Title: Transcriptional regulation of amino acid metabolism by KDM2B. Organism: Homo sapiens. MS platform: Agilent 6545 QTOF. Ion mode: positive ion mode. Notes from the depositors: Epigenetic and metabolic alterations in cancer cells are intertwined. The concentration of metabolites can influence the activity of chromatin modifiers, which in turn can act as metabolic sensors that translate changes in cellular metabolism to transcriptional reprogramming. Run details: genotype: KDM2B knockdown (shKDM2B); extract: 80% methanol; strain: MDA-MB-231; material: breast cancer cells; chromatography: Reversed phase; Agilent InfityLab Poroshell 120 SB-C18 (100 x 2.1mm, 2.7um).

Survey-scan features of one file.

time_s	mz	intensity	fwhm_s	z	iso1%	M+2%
229	362.1008	1.7e5	4	-	-	-
230	298.1143	1.9e5	2	-	-	-
230	371.1915	1.7e5	3	-	-	-
230	132.9580	7.6e5	506	-	-	-
230	428.4356	5.4e5	380	-	-	-
230	376.1699	2.2e5	4	-	-	-
230	129.0909	1.5e5	28	-	-	-
231	191.1458	2.5e5	125	-	-	-
231	180.1012	2.3e5	28	-	-	-
231	215.1386	2.1e5	7	-	-	-
231	673.0801	1.7e5	5	-	-	-
231	272.1601	1.5e5	5	-	-	-
232	266.0101	6.5e5	6	-	-	-
232	549.1543	3.6e5	4	-	-	-
232	534.1892	3.2e5	4	1	46	-
232	210.0497	2.9e5	5	-	-	-
232	433.3301	2.9e5	91	1	35	-
232	163.0754	2.6e5	4	-	-	-
232	369.1110	2.2e5	5	-	-	-
232	283.2624	2.1e5	138	-	-	-
232	193.9869	2.0e5	25	-	-	-
232	612.4244	1.9e5	5	-	-	-
232	304.1494	1.8e5	5	-	-	-
232	318.1644	1.6e5	4	-	-	-
232	91.0546	1.5e6	5	-	-	-
232	94.0416	1.3e6	5	-	-	-
232	93.0702	7.5e5	5	-	-	-
232	109.0648	7.1e5	4	-	-	-
232	250.0378	6.6e5	7	1	19	-
232	430.0810	4.9e5	5	1	42	-
232	353.1463	4.2e5	4	1	20	-
232	105.0700	3.3e5	5	-	-	-
232	714.2325	3.2e5	3	1	45	-
232	161.9810	3.1e5	280	-	-	-
232	204.0413	2.8e5	3	-	-	-
232	584.3926	2.6e5	5	1	44	-
232	311.0079	2.4e5	3	-	-	-
232	415.1165	1.4e5	5	-	-	-
233	135.0802	7.0e5	3	-	-	-
233	211.1434	4.6e5	6	-	-	-
233	148.0752	2.9e5	5	-	-	-
233	550.1595	2.4e5	4	-	-	-
233	213.1593	1.8e5	73	-	-	-
234	297.0289	9.1e5	6	1	16	-
235	125.0388	1.7e5	3	-	-	-
235	432.1757	1.5e5	3	-	-	-
236	491.1429	3.9e5	4	1	20	-
236	248.1486	1.7e5	6	-	-	-
236	138.0910	1.4e5	7	-	-	-
237	122.0963	8.6e5	61	-	-	-
237	194.1170	5.1e5	53	-	-	-
237	120.9808	2.3e5	55	-	-	-
238	128.0704	3.9e5	20	-	-	-
238	203.1385	1.6e5	4	-	-	-
239	125.0595	2.4e5	3	-	-	-
239	143.0700	2.0e5	14	-	-	-
239	161.0803	1.6e5	4	-	-	-
239	191.9713	1.5e5	86	-	-	-
239	119.0855	4.0e5	450	-	-	-
239	260.1595	1.8e5	4	-	-	-
242	265.1207	3.2e5	4	1	15	-
243	127.0500	1.3e6	4	-	-	-
243	221.0913	5.0e5	12	-	-	-
243	243.0969	3.3e5	4	-	-	-
244	370.1654	2.2e5	4	2	45	-
245	180.1012	1.5e5	33	-	-	-
245	376.5672	7.2e5	5	3	61	-
245	564.3479	2.5e5	5	2	65	-
246	211.1073	7.8e5	4	1	11	-
246	152.0702	1.9e5	34	-	-	-
246	472.2403	1.6e5	5	1	26	-
247	434.1224	1.2e6	5	1	17	3
247	376.1699	2.5e5	4	-	-	-
247	543.1746	1.5e5	4	1	27	-
248	206.1021	4.3e5	5	1	8	-
249	295.1281	5.9e5	4	1	15	-
249	234.1328	2.9e5	5	-	-	-
250	246.1442	1.3e6	4	1	11	-
250	250.0928	9.0e5	4	1	11	-
250	310.1281	4.0e5	8	1	16	-
250	271.2011	2.4e5	14	-	-	-
251	281.1491	7.9e5	4	1	17	-
251	192.0860	2.5e5	5	-	-	-
252	261.1435	3.9e5	4	-	-	-
253	311.1226	3.0e5	4	1	15	-
254	439.1807	2.4e5	4	1	20	-
255	348.1760	1.8e5	4	1	23	-
255	227.1018	4.1e5	4	-	-	-
255	128.1069	3.3e5	9	-	-	-
256	247.1278	9.2e5	4	-	-	-
256	260.1597	7.4e5	4	1	11	-
258	251.0765	5.1e5	4	1	12	-
258	160.0965	3.9e5	4	-	-	-
258	296.1345	2.0e5	4	1	13	18
258	449.2236	1.7e5	4	1	27	-
262	352.6946	1.5e5	4	2	37	-
263	354.0776	2.3e5	4	1	10	6
263	483.1195	1.9e5	4	1	23	-
265	223.1068	3.5e5	4	-	-	-
265	218.1879	2.4e5	7	2	26	-
266	254.0687	2.4e5	4	-	-	-
266	204.0859	1.7e5	4	-	-	-
266	189.1230	7.3e5	4	-	-	-
266	260.1597	7.0e5	4	1	12	-
266	434.1224	2.7e5	5	1	17	-
266	310.0880	1.8e5	4	-	-	-
267	234.1328	1.7e5	17	-	-	-
268	320.1233	1.6e5	4	1	17	-
268	233.1489	1.5e6	4	-	-	-
272	100.0760	1.5e6	99	-	-	-
272	319.0338	1.1e6	5	-	-	-
272	461.2097	9.3e5	3	1	24	-
272	290.1748	8.3e5	6	-	-	-
272	184.0965	7.8e5	5	-	-	-
272	245.1175	6.3e5	6	-	-	-
272	320.0422	4.8e5	4	1	12	35
272	492.1401	4.2e5	3	-	-	-
272	307.1852	3.2e5	5	1	15	-
272	305.0545	2.9e5	4	-	-	-
272	473.2106	2.8e5	3	1	18	-
272	518.2680	2.6e5	3	1	26	-
272	304.0695	2.6e5	5	-	-	-
272	258.0733	2.5e5	5	-	-	-
272	447.2139	2.1e5	3	-	-	-
272	439.2274	2.0e5	3	-	-	-
272	367.1869	1.9e5	5	1	19	-
272	260.1290	1.7e5	3	-	-	-
272	309.0049	1.6e5	5	-	-	-
272	276.0747	1.6e5	3	-	-	-
272	517.2708	1.5e5	3	-	-	-
272	469.1947	1.5e5	3	-	-	-
273	346.1595	2.6e5	4	-	-	-
273	98.0233	2.4e5	3	-	-	-
273	477.1750	1.8e5	3	-	-	-
273	243.1332	6.5e5	4	1	12	-
273	288.1948	3.4e5	329	-	-	-
273	449.2230	2.2e5	5	1	30	-
275	254.1593	2.0e5	4	-	-	-
275	302.1952	8.2e5	4	1	17	-
275	209.1014	1.9e5	4	-	-	-
275	111.0441	1.6e5	4	-	-	-
278	134.9963	8.3e5	232	-	-	-
279	146.1173	1.4e6	5	-	-	-
279	240.1801	9.6e5	4	-	-	-
279	212.1485	7.4e5	4	-	-	-
279	150.9685	4.7e5	10	-	-	-
279	194.0072	1.7e5	40	-	-	-
280	233.0585	5.7e5	6	-	-	-
280	224.1655	2.1e5	3	-	-	-
280	382.1957	2.0e5	4	1	17	-
281	152.1276	1.3e6	4	-	-	-
281	135.1012	7.8e5	3	-	-	-
281	180.1591	7.4e5	4	-	-	-
281	247.1011	2.9e5	3	2	21	-
281	493.1945	2.1e5	4	1	28	-
281	222.1121	1.6e5	6	-	-	-
283	332.1810	1.6e5	4	1	17	-
284	231.1694	3.2e5	4	-	-	-
284	483.1202	3.0e5	4	1	21	7
286	111.0441	2.2e5	38	-	-	-
286	235.1102	4.5e5	4	1	18	-
286	146.0809	3.1e5	13	-	-	-
288	175.9849	3.4e5	138	-	-	-
288	152.0702	1.6e5	10	-	-	-
289	239.1053	3.3e5	4	1	11	-
289	208.0635	2.1e5	5	-	-	-
290	206.1020	7.6e5	5	1	7	-
291	412.7098	2.9e5	4	2	47	-
293	323.0900	1.6e5	4	-	-	-
294	285.2167	5.4e5	14	1	18	3
294	384.1147	1.6e5	4	-	-	-
295	253.1173	1.2e6	4	1	14	-
295	238.1064	2.4e5	5	-	-	-
297	280.1281	7.6e5	4	1	15	-
297	467.6942	1.7e5	6	2	65	-
299	474.7020	2.1e5	7	2	48	-
300	243.1824	4.2e5	5	2	28	-
300	197.1278	3.8e5	4	-	-	-
301	234.0786	4.7e5	4	-	-	-
301	185.9737	2.3e5	68	-	-	-
302	224.1656	3.5e5	4	-	-	-
302	436.2280	1.9e5	4	1	22	-
302	129.0545	1.7e5	21	-	-	-
302	245.0584	1.6e5	4	-	-	-
302	164.0914	1.5e5	6	-	-	-
302	367.1491	7.8e5	5	1	21	-
304	247.1281	1.8e5	5	-	-	-
304	463.1052	1.7e5	3	-	-	-
304	258.0082	1.6e5	4	-	-	-
304	118.0650	1.5e6	4	-	-	-
304	144.0806	1.4e6	4	-	-	-
304	294.1438	8.7e5	3	1	17	-
304	289.0486	6.0e5	6	-	-	-
304	304.0136	5.6e5	6	-	-	-
304	305.0220	4.4e5	6	1	15	45
304	250.1541	3.9e5	3	-	-	-
304	143.0715	3.1e5	7	-	-	-
304	160.0754	3.0e5	6	-	-	-
304	237.0863	2.7e5	5	-	-	-
304	431.1677	2.1e5	3	1	27	-
